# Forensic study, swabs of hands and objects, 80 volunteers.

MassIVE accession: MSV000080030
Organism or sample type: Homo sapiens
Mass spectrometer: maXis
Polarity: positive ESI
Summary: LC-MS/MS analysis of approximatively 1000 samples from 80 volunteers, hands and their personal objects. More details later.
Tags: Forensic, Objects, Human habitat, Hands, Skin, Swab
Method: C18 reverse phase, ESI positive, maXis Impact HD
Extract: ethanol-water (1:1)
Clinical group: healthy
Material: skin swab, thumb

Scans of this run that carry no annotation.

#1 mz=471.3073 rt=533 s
{[111.1107,96];[121.1005,81];[132.9860,92];[159.0667,107];[219.1378,117];[229.0436,96];[251.1476,92];[259.9306,81];[313.1474,107];[337.0968,107];[367.1188,89];[407.0892,94];[409.3907,87];[414.2760,91];[420.2410,96];[451.7741,94];[452.4292,84];[453.4561,86];[462.3604,102];[469.3848,881];[469.4833,96];[471.3060,999]}

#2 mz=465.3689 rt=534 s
{[85.1032,116];[97.0935,105];[113.0637,130];[119.0834,107];[123.1260,124];[126.0838,109];[128.1570,136];[195.1327,107];[196.1337,109];[261.1017,105];[269.2483,120];[277.9825,99];[283.2596,201];[303.0947,99];[310.7634,103];[352.8140,113];[419.7847,128];[420.3197,122];[424.4120,101];[432.7786,111];[436.3507,122];[465.3730,999]}

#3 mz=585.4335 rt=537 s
{[86.0632,65];[111.1170,66];[125.0547,59];[134.1094,72];[168.0684,75];[171.0633,59];[185.0801,59];[200.9682,64];[201.1571,74];[231.0577,75];[277.2075,78];[285.2380,60];[343.2021,62];[389.2483,60];[397.3719,73];[477.2249,59];[566.0977,85];[570.4907,91];[582.4175,66];[583.4233,64];[583.4679,148];[585.4291,999]}

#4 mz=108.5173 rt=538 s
{[99.5117,999]}

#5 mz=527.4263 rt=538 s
{[111.1170,321];[124.1162,236];[127.1105,343];[133.1006,254];[154.0944,241];[173.0895,254];[186.8829,250];[232.1347,397];[295.2930,290];[302.2060,245];[347.2798,277];[357.8277,245];[361.2162,254];[369.3504,254];[434.4758,259];[457.2538,317];[458.3044,245];[522.3386,263];[524.3821,450];[525.2639,254];[525.4164,277];[527.4198,999]}

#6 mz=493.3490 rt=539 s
{[80.9449,524];[127.1105,640];[163.0730,592];[193.0252,611];[200.1968,621];[253.2470,543];[254.1303,553];[279.1637,563];[327.2502,999];[330.2747,485];[373.7224,524];[382.1975,485];[389.9075,669];[438.8624,621];[441.7322,563];[448.4023,553];[455.3009,572];[456.3192,640];[457.3080,631];[463.7807,495];[489.7992,766];[490.3109,485]}

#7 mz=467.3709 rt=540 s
{[81.0755,190];[98.9869,216];[99.0819,257];[175.1538,183];[219.0760,179];[222.2238,272];[255.2534,198];[268.3107,201];[287.9706,239];[303.8497,198];[324.2476,198];[355.0579,227];[381.1256,246];[424.4161,179];[429.3633,220];[450.4568,239];[453.0722,283];[456.5060,194];[465.1473,220];[465.1816,205];[465.3671,634];[467.3679,999]}

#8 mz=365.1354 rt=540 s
{[80.9502,247];[158.9665,205];[168.0375,228];[197.0814,128];[199.0425,271];[209.1088,247];[210.0181,300];[226.9575,166];[228.2501,43];[231.0849,243];[235.0239,200];[252.8675,200];[254.0670,195];[284.2953,190];[296.8767,219];[346.1582,295];[347.3910,52];[348.3067,157];[363.1645,162];[365.1372,999]}

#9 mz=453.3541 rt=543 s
{[83.0872,108];[158.9591,86];[185.0938,101];[201.1272,97];[215.1076,99];[273.0302,99];[277.1383,125];[277.2163,101];[323.6970,112];[325.1112,145];[325.3227,115];[371.1678,84];[371.7310,108];[388.1620,95];[410.1598,92];[413.2737,141];[413.3303,108];[414.2644,117];[415.3210,106];[435.4174,97];[451.2213,139];[453.3560,999]}

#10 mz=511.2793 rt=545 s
{[93.0774,132];[142.9370,999];[143.1045,130];[143.1354,128];[144.9358,210];[147.1058,137];[160.9426,121];[176.1497,132];[177.0929,119];[223.2087,141];[251.0217,139];[270.9711,124];[296.8734,128];[309.8110,178];[336.8570,130];[405.2744,126];[422.2934,145];[426.7919,230];[508.4007,132];[508.5650,195];[509.4372,204];[511.2828,340]}

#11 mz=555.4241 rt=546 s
{[91.0576,143];[117.0469,125];[142.9387,999];[144.9338,216];[160.9505,173];[173.0140,133];[186.1258,177];[201.1011,155];[233.1691,143];[267.2605,133];[282.2951,157];[307.2347,137];[372.2182,123];[473.4640,135];[511.2813,185];[512.2915,197];[512.3967,145];[513.2798,161];[529.2807,238];[553.4387,278];[553.4861,187];[555.4261,743]}

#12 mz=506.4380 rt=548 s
{[82.0755,475];[87.0444,935];[142.9381,383];[153.0992,489];[177.1246,390];[236.1621,496];[253.2755,425];[262.2562,432];[263.1648,390];[264.2720,397];[301.2495,460];[316.7140,432];[348.6742,354];[385.3753,361];[442.9489,383];[465.1560,581];[471.3503,432];[489.4027,404];[490.4406,376];[490.4496,354];[504.3014,574];[506.4324,999]}

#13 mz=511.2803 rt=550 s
{[80.9485,94];[81.0719,106];[95.0865,94];[142.9384,999];[146.9154,92];[160.9528,87];[199.8708,100];[207.0986,117];[236.2416,95];[244.2316,106];[254.2454,139];[254.2858,92];[267.2243,101];[275.2616,98];[282.2781,95];[294.1772,89];[296.8152,91];[363.7787,89];[471.7993,91];[491.4386,97];[508.5854,105];[511.2828,262]}

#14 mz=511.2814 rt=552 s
{[91.0556,172];[95.0787,224];[125.1275,175];[141.1682,243];[142.9379,999];[143.0094,215];[153.1336,163];[160.9426,243];[208.1068,230];[255.2536,194];[268.0535,227];[366.1292,175];[382.8079,172];[426.8131,166];[479.4249,163];[487.7964,160];[489.8389,230];[494.4087,169];[508.3524,178];[508.6542,172];[509.5814,369];[511.2778,452]}

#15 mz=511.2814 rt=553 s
{[133.1031,101];[135.1127,101];[142.9385,999];[158.9616,108];[181.9565,143];[194.9580,108];[240.8995,108];[254.2478,198];[262.1309,97];[297.1853,99];[373.6958,109];[378.2982,101];[441.3087,102];[443.3152,109];[469.3314,242];[470.3378,162];[508.5716,134];[508.8475,102];[509.2556,124];[509.3319,113];[509.5716,101];[511.2769,357]}

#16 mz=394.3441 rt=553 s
{[101.0726,128];[121.1008,183];[143.1403,105];[150.0474,181];[158.9591,119];[158.9841,93];[219.2057,143];[231.1758,107];[240.7329,107];[251.1668,124];[263.9654,97];[274.9090,169];[281.2037,128];[311.3492,109];[322.1715,124];[322.2424,138];[337.2806,119];[372.2146,107];[379.3041,312];[379.3312,117];[383.9487,155];[394.3470,999]}

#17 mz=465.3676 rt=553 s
{[117.0876,116];[119.0857,211];[137.0537,206];[149.0459,157];[152.1513,114];[200.9628,89];[212.2598,138];[232.1349,152];[270.3238,141];[284.8288,160];[295.9392,135];[329.1560,138];[348.8563,106];[365.9242,125];[375.3192,125];[421.3710,162];[447.3237,103];[447.4078,287];[463.2180,144];[463.2898,111];[463.4154,103];[465.3677,999]}

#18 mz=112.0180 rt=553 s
{[88.0068,884];[98.0085,845];[100.0133,910];[100.9128,602];[100.9527,743];[100.9827,768];[106.0159,679];[109.0170,705];[112.0178,999]}

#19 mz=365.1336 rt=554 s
{[110.0676,180];[111.0794,129];[115.0808,210];[151.0988,177];[158.9638,219];[181.0673,180];[205.1238,126];[211.1434,126];[221.0816,139];[226.9447,145];[226.9687,193];[233.9010,132];[267.1660,151];[283.0869,171];[313.7284,158];[319.1600,164];[319.2772,158];[346.6544,129];[360.1821,184];[363.1866,293];[363.2235,303];[365.1374,999]}

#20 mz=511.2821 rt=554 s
{[116.0487,174];[139.0717,155];[142.9380,999];[143.0165,185];[143.9404,166];[144.9366,160];[153.0918,166];[178.9469,190];[222.1319,166];[226.9515,160];[242.9245,206];[278.8748,171];[292.8080,166];[325.0392,147];[435.2013,147];[451.1490,155];[469.3239,301];[473.0912,152];[476.2831,201];[489.7955,223];[509.4122,220];[509.5918,266]}

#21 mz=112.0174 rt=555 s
{[87.9993,999];[98.0124,781];[101.0086,794];[109.0148,743]}

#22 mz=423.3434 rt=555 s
{[109.1041,470];[110.0988,393];[124.0874,478];[129.0497,410];[159.0041,410];[171.1466,427];[191.1793,427];[193.1192,580];[213.1555,470];[223.1018,658];[237.0580,563];[244.8399,512];[263.2132,427];[273.0924,418];[289.1391,435];[335.9746,478];[339.7491,495];[351.1768,521];[405.1664,410];[405.3806,427];[421.2297,999];[423.3375,777]}

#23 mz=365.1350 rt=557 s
{[109.0106,108];[176.0521,297];[179.1782,419];[209.0858,358];[226.9540,425];[227.9528,344];[234.1531,358];[241.1029,115];[247.0564,398];[249.1794,351];[251.0625,230];[252.2514,459];[257.0541,304];[277.2008,412];[323.1746,331];[325.1610,243];[347.2686,371];[362.8426,290];[363.1740,371];[363.2289,425];[363.3123,493];[365.1384,999]}

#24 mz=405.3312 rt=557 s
{[85.1014,572];[89.0485,786];[95.0884,919];[123.0819,572];[126.8305,386];[155.0657,666];[166.0924,626];[201.0556,559];[221.1878,799];[237.2079,905];[239.1284,506];[335.1770,772];[338.1131,466];[361.2237,479];[365.1295,426];[367.3359,999];[374.0683,546];[387.3015,373];[391.2864,373];[391.3769,733];[403.1760,799];[403.2718,493]}

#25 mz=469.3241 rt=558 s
{[106.0731,693];[116.0530,764];[116.9756,893];[172.1152,682];[194.1398,517];[200.0140,517];[208.8875,529];[235.0300,658];[240.2702,588];[257.1338,517];[314.2635,552];[315.1451,623];[327.2218,564];[330.1879,623];[429.3158,764];[430.2885,788];[430.3250,552];[448.3623,846];[458.0618,811];[466.5345,975];[466.7006,623];[467.3554,999]}

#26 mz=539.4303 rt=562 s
{[101.0726,183];[123.0798,159];[221.1318,174];[232.1318,147];[259.1110,147];[263.1585,162];[268.1286,209];[286.2530,212];[364.2630,186];[451.3563,156];[490.8221,156];[500.3911,192];[522.4736,180];[536.3568,165];[536.4478,195];[536.5253,153];[537.1306,203];[537.1913,165];[537.2442,159];[537.3906,563];[537.5972,159];[539.4251,999]}

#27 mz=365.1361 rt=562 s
{[150.1010,184];[151.0987,341];[172.1181,195];[197.2350,176];[214.0272,84];[225.7733,65];[227.9480,230];[228.9596,188];[230.7498,92];[236.9204,230];[239.2147,73];[240.1195,65];[243.1322,115];[252.8803,100];[298.8634,230];[304.8869,168];[309.1328,210];[315.7138,149];[336.8754,107];[349.2871,115];[363.2292,122];[365.1316,999]}

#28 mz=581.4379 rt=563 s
{[116.8382,39];[117.0864,40];[159.9883,39];[160.1241,44];[164.9279,44];[175.1328,37];[215.0784,41];[235.1686,41];[237.1868,43];[244.1687,51];[252.8867,46];[377.7610,45];[409.2463,75];[428.3077,39];[433.3209,39];[516.3402,42];[525.3555,43];[550.9149,46];[563.5490,39];[579.4343,43];[579.4742,60];[581.4360,999]}

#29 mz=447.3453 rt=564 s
{[85.0978,200];[106.9513,218];[123.0820,218];[141.1613,288];[149.0193,232];[165.1154,228];[167.0295,270];[173.0530,311];[177.1354,200];[243.9513,242];[281.0237,228];[290.2491,218];[300.1915,251];[307.1717,228];[311.1248,214];[444.4359,256];[445.1989,218];[445.2738,209];[445.3289,335];[445.3692,256];[445.4105,302];[447.3501,999]}

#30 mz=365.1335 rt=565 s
{[83.0872,198];[130.1565,145];[133.9967,226];[141.9347,145];[158.9592,126];[179.0933,204];[198.0931,132];[217.0303,145];[225.2092,122];[226.9378,333];[226.9552,141];[231.0882,163];[235.9455,226];[237.2113,198];[252.8931,173];[267.1660,154];[280.6973,148];[283.1606,141];[296.8634,122];[317.2027,119];[347.3098,151];[365.1373,999]}

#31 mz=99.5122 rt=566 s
{[87.9994,319];[97.5054,271];[99.5105,999]}

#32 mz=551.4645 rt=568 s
{[113.1376,80];[117.0939,69];[119.0812,59];[226.9604,70];[229.7722,58];[247.9914,59];[263.1130,63];[273.1974,65];[311.1208,55];[337.1159,71];[382.1507,62];[480.4306,68];[485.3468,76];[485.3887,66];[487.3791,71];[527.9871,63];[528.5079,57];[536.2963,58];[537.0055,66];[548.5921,59];[549.4285,64];[551.4619,999]}

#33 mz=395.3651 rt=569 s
{[96.0853,618];[113.0594,409];[123.0421,445];[145.0131,663];[152.0163,463];[159.1246,554];[168.0374,636];[171.9093,481];[172.1126,527];[189.0058,463];[199.1346,545];[215.1685,463];[226.9552,436];[228.9473,763];[257.1401,500];[275.2713,636];[284.2885,445];[327.1318,500];[352.1868,490];[355.1289,518];[393.3377,454];[395.3666,999]}

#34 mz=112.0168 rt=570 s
{[84.9419,520];[89.0034,926];[95.0070,520];[98.0104,999];[100.0081,520];[101.9577,520];[109.0252,749];[110.0175,500];[112.0135,791]}

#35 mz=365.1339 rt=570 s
{[155.1895,229];[158.9639,82];[161.1292,195];[178.9920,178];[199.1238,99];[216.7782,178];[221.1168,147];[223.2473,144];[225.2298,130];[226.9536,325];[228.9503,96];[237.1100,116];[241.0566,150];[247.0939,188];[252.8643,157];[277.1446,178];[320.8666,164];[329.1124,130];[347.1279,140];[348.1768,150];[363.1645,144];[365.1340,999]}

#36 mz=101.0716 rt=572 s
{[100.5081,999];[101.0719,821]}

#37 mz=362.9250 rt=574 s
{[90.9749,999];[91.9858,388];[109.9657,413];[118.9646,525];[156.1375,370];[158.9645,551];[184.1030,413];[209.0433,431];[216.9136,319];[226.9497,482];[229.2550,413];[251.7347,500];[277.0297,534];[292.8191,431];[293.0131,388];[296.8625,405];[306.1872,482];[347.3217,542];[361.1407,594];[361.2022,405];[361.2814,577];[361.3874,439]}

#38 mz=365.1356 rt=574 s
{[94.0679,114];[95.0906,193];[105.0339,220];[139.0369,204];[151.1006,204];[158.9645,201];[169.9892,223];[184.8914,235];[226.9551,227];[231.0796,250];[273.1228,98];[295.0993,110];[296.8699,329];[305.1480,102];[333.2085,166];[335.1927,201];[338.1143,140];[353.1737,178];[363.1759,238];[363.2188,182];[363.2566,159];[365.1377,999]}

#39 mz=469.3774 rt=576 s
{[159.1245,275];[172.1288,251];[173.1261,319];[182.9956,280];[185.1802,222];[219.0584,261];[244.2244,323];[267.0976,265];[282.0275,227];[283.1771,357];[288.1968,265];[352.7842,265];[381.8168,290];[403.0245,232];[429.3449,246];[441.7783,232];[466.5353,869];[467.2911,232];[467.3688,236];[467.4138,348];[467.5505,256];[469.3813,999]}

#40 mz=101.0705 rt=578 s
{[82.7904,55];[101.0687,999]}

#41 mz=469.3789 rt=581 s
{[90.9837,184];[116.0506,204];[138.9735,187];[155.9659,200];[195.0942,173];[199.0822,184];[211.0887,180];[241.0911,279];[249.1171,184];[277.9069,180];[278.9185,211];[285.0237,160];[287.1757,177];[304.9463,177];[422.3555,190];[423.2383,214];[466.5286,265];[466.8562,190];[467.2471,163];[467.3708,255];[467.5256,200];[469.3793,999]}

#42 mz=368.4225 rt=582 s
{[111.1172,150];[126.0484,170];[135.1198,230];[193.1914,121];[207.2163,187];[209.0776,115];[213.1124,176];[226.1112,167];[227.1257,147];[243.2007,115];[252.2646,179];[252.8617,161];[258.2257,121];[306.9247,187];[324.3234,190];[326.1949,170];[332.7619,167];[336.2376,153];[336.7518,190];[344.2236,170];[366.1452,158];[368.4276,999]}

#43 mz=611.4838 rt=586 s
{[87.0454,91];[95.0847,80];[117.0964,92];[186.1205,89];[195.8002,99];[225.0842,76];[234.8386,100];[260.1845,87];[299.1811,81];[335.0432,94];[335.2325,77];[339.2801,73];[356.0633,89];[397.3110,83];[496.3876,80];[544.3055,85];[577.4691,80];[608.4362,75];[608.5593,88];[608.9186,76];[609.5148,267];[611.4880,999]}

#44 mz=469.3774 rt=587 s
{[96.9196,225];[97.0997,188];[116.0512,172];[128.9531,258];[263.9208,311];[268.1032,143];[271.3058,168];[287.1767,340];[288.1707,237];[300.2646,221];[317.9332,143];[336.9384,147];[385.2127,172];[395.2971,139];[422.3560,237];[449.3073,172];[466.5176,332];[466.5510,172];[467.2994,242];[467.5056,156];[467.5511,168];[469.3708,999]}

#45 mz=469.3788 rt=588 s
{[116.0555,217];[122.0984,221];[171.0769,259];[172.1146,339];[172.1393,226];[191.0947,226];[200.9604,221];[235.9001,236];[263.8562,254];[267.1064,320];[277.1720,259];[287.0918,236];[287.1732,311];[379.3166,250];[383.2292,236];[384.4015,198];[405.1876,273];[451.2644,198];[466.5450,231];[466.8310,320];[467.5616,221];[469.3833,999]}

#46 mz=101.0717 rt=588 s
{[101.0049,172];[101.0734,999]}

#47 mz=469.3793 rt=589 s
{[90.9799,197];[104.9707,221];[132.9840,197];[145.1218,269];[151.0110,221];[172.1173,245];[188.9680,205];[197.9227,225];[200.8645,193];[200.9603,189];[268.8815,152];[286.0349,177];[287.1650,261];[321.0170,229];[336.9234,265];[386.2391,297];[428.1644,197];[466.5292,341];[466.8091,269];[467.3848,152];[467.5304,690];[469.3783,999]}

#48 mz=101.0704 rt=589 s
{[100.0779,431];[101.0705,999]}

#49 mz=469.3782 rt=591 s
{[117.0509,191];[128.1457,202];[132.9860,183];[158.9739,255];[199.9240,267];[200.9654,263];[216.9128,153];[217.9241,160];[254.8723,263];[267.1039,221];[271.3212,229];[275.0273,179];[287.1615,221];[301.9260,191];[356.8993,164];[451.0264,282];[465.3444,244];[466.3987,164];[466.5215,221];[467.3793,156];[467.5444,400];[469.3734,999]}

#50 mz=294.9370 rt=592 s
{[87.9787,275];[90.9772,748];[119.9527,150];[142.1145,113];[158.9660,740];[164.9237,166];[226.8616,133];[226.9518,999];[227.2331,53];[227.9473,202];[235.1093,113];[250.8893,206];[251.9579,235];[254.1493,129];[278.0554,239]}

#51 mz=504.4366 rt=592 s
{[164.1256,216];[184.8842,295];[187.0976,375];[216.9207,281];[232.8864,174];[233.0138,188];[236.9784,197];[253.1678,286];[265.1906,174];[299.1553,197];[317.1917,249];[320.8666,183];[341.1465,192];[384.2482,235];[403.2119,183];[468.2995,197];[490.2845,389];[493.5868,220];[501.3379,178];[501.4037,178];[502.3729,263];[504.4328,999]}

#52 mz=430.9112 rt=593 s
{[90.9767,344];[135.0041,118];[158.9641,248];[159.9606,66];[191.1519,116];[226.9529,999];[233.1597,121];[262.0632,73];[267.0944,87];[294.9961,82];[296.8632,95];[311.2991,66];[311.3049,111];[318.8545,93];[357.2190,70];[362.9250,130];[362.9678,64];[363.9190,103];[398.9604,78];[428.3091,73];[428.3570,87];[429.3218,80]}

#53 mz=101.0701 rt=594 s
{[100.1056,241];[100.5125,318];[101.0707,999]}

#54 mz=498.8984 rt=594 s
{[90.9789,172];[91.9798,121];[128.1391,107];[135.0134,105];[158.9671,324];[226.9510,999];[227.0025,116];[228.9505,130];[230.1432,156];[283.2675,140];[295.1122,135];[357.7903,161];[362.9253,112];[364.9626,98];[381.1685,109];[452.4633,165];[457.8026,114];[496.3779,107];[496.4620,100];[496.5678,116];[496.5799,102];[497.3793,114]}

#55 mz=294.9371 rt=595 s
{[90.9774,281];[104.9889,181];[140.8875,57];[158.9646,486];[172.1834,31];[173.1054,129];[174.1190,110];[184.0595,167];[196.9644,31];[199.0908,119];[210.8864,67];[221.1999,150];[226.0483,131];[226.9519,999];[227.9471,165];[235.0822,114];[238.1154,55];[273.9278,105];[285.0940,105];[293.1622,112]}

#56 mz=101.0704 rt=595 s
{[100.5098,179];[100.7751,130];[101.0700,999];[101.1086,162];[101.1566,61];[101.1986,55]}

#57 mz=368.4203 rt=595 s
{[90.9817,99];[108.9527,110];[147.1128,130];[158.9592,175];[163.0402,112];[163.0732,108];[184.8884,38];[186.8858,70];[256.0006,43];[262.1471,36];[300.1778,94];[324.3295,132];[325.3335,164];[366.1411,123];[366.1715,67];[366.6967,81];[368.4239,999]}

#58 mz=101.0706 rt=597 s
{[86.0542,156];[101.0693,999]}

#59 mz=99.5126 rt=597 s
{[84.1051,227];[87.0065,999];[88.0055,836];[88.0218,120];[88.8612,453];[93.9869,213];[96.0116,418];[97.0068,397];[98.0106,524]}

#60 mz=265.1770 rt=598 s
{[106.8610,293];[107.0728,488];[113.9620,481];[116.9802,353];[118.9840,406];[125.9971,278];[161.0918,451];[165.1074,308];[182.9045,338];[183.0686,225];[202.8925,300];[206.1447,398];[207.1239,999];[236.9239,526];[237.9041,300];[238.9171,413];[239.0153,323];[241.8480,390];[250.9359,736];[258.8715,323];[259.9697,233];[262.8592,195]}

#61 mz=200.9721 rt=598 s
{[84.9623,346];[109.0524,301];[115.9783,279];[133.9486,290];[133.9877,318];[144.0004,340];[155.9759,268];[158.9729,346];[159.9696,318];[160.9884,246];[161.9634,340];[176.9399,296];[177.9832,603];[180.0232,257];[185.1563,257];[186.8888,290];[191.0671,307];[192.8352,301];[192.9346,268];[196.9786,251];[197.9899,296];[200.9716,999]}

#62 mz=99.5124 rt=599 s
{[79.0179,168];[83.1036,83];[87.0036,294];[87.0231,89];[88.0034,613];[88.0236,638];[89.0026,159];[89.9475,85];[92.0028,93];[92.0257,83];[96.0097,286];[97.0103,999];[97.0272,412];[98.0063,160]}

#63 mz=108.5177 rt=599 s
{[77.9964,191];[87.0048,999];[91.0083,160];[94.0119,121];[95.0323,208];[96.0105,272];[97.9889,205];[98.0120,721];[99.0114,160];[99.0682,95];[104.0358,345];[106.0262,109]}
